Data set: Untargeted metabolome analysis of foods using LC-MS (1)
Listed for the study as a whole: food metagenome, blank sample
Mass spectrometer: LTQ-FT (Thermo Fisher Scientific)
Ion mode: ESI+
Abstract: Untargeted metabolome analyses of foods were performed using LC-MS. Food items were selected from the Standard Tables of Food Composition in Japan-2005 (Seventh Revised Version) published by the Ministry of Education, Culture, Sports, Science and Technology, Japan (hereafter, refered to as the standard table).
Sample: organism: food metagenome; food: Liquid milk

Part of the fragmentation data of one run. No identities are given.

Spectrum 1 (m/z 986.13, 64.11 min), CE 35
926.023 1000 | 898.725 68 | 882.306 382 | 744.718 209 | 742.611 45

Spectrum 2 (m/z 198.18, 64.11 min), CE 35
183.117 90 | 181.151 137 | 170.199 63 | 163.119 251 | 156.910 132 | 156.075 253
142.109 143 | 139.110 245 | 138.166 63 | 135.053 230 | 128.065 349 | 125.089 325
121.041 961 | 113.933 260 | 111.090 619 | 109.059 135 | 106.959 610 | 100.076 281
97.877 148 | 96.955 641 | 96.098 251 | 94.861 269 | 93.046 299 | 86.077 111
82.911 1000 | 80.917 219 | 78.941 43 | 68.883 320 | 66.988 170 | 57.914 53

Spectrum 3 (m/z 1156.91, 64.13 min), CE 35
1136.442 1000 | 714.442 87

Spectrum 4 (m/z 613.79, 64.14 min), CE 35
596.520 1000 | 569.501 213 | 568.618 229 | 541.178 113 | 457.727 349 | 441.315 49
357.255 97 | 351.172 97 | 333.018 163 | 321.377 55 | 279.218 114 | 224.170 127

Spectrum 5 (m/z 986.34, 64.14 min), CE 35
984.183 191 | 983.203 361 | 977.825 324 | 977.060 315 | 973.248 289 | 970.910 134
969.029 529 | 966.544 437 | 965.779 117 | 963.081 799 | 962.162 273 | 958.480 339
923.224 543 | 921.295 483 | 869.121 333 | 867.905 144 | 857.124 388 | 847.422 258
830.830 657 | 798.856 78 | 773.544 69 | 767.840 183 | 742.245 270 | 733.077 1000
684.312 585 | 654.609 286 | 570.466 154

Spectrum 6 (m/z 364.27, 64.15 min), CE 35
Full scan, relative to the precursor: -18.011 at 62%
355.957 59 | 347.229 976 | 346.199 785 | 337.318 52 | 329.012 198 | 327.955 54
315.188 230 | 305.095 1000 | 297.175 61 | 290.177 66 | 277.271 107 | 276.026 138
263.140 72 | 238.847 68 | 228.076 88 | 214.838 52 | 203.053 112 | 202.227 50
195.165 46 | 194.230 44 | 172.997 44 | 163.011 76 | 159.008 62 | 154.892 46
146.980 88 | 120.871 58 | 111.050 68 | 105.125 54

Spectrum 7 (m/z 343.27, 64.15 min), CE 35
325.321 1000

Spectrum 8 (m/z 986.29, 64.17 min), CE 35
970.361 65 | 969.697 1000 | 966.746 299 | 952.953 423 | 937.519 840 | 923.676 147
906.101 64 | 900.690 427 | 898.659 67 | 825.899 180 | 801.040 114 | 769.903 275
742.437 181 | 731.495 68 | 568.504 63 | 512.328 60 | 410.405 55 | 384.150 211

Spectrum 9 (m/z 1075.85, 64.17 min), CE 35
841.013 248 | 791.975 1000 | 594.583 434 | 428.992 155 | 341.074 191

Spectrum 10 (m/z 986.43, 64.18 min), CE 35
965.398 1000 | 940.639 776 | 865.021 768

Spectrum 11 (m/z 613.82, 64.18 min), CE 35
595.172 732 | 554.642 315 | 525.267 787 | 519.077 470 | 507.061 1000 | 404.207 216
399.147 590 | 304.922 248

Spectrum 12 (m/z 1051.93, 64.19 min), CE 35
991.624 67 | 907.236 130 | 765.635 1000
